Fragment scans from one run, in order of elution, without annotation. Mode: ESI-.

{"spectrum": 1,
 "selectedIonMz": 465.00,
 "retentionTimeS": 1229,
 "peakList": [[465.0000, 100]]}

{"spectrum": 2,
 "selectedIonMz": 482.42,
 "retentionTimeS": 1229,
 "peakList": [[482.4200, 100]]}

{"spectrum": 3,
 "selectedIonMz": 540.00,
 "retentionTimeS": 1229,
 "peakList": [[540.0000, 100]]}

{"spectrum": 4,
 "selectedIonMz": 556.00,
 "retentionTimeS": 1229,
 "peakList": [[556.0000, 100]]}

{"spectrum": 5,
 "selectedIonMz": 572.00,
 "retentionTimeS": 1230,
 "peakList": [[572.0000, 100]]}

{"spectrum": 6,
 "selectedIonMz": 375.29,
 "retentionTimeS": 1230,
 "peakList": [[375.2900, 100]]}

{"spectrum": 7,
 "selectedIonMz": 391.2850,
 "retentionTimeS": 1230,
 "peakList": [[391.2850, 100]]}

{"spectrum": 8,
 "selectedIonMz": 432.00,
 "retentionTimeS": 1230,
 "peakList": [[432.0000, 100]]}

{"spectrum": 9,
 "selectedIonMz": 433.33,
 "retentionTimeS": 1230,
 "peakList": [[433.3300, 100]]}

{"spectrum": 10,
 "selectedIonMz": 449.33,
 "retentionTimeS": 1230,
 "peakList": [[449.3300, 100]]}

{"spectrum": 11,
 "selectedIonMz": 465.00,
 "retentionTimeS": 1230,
 "peakList": [[465.0000, 100]]}

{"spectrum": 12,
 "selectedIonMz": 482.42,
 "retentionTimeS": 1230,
 "peakList": [[482.4200, 100]]}

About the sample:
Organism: Mus musculus
MS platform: Thermo TSQ Quantiva
Preparation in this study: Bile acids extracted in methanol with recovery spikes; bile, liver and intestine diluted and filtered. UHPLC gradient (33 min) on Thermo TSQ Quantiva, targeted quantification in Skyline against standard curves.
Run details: method: bile acid analysis, targeted LC-MS; treatment: choline-deficient high-fat diet (CDAHFD) for 8 weeks; genotype: liver-specific TCF7L2 DNA-binding domain deletion (Hep-TCF7L2 delta DBD); material: Gallbladder
Dataset: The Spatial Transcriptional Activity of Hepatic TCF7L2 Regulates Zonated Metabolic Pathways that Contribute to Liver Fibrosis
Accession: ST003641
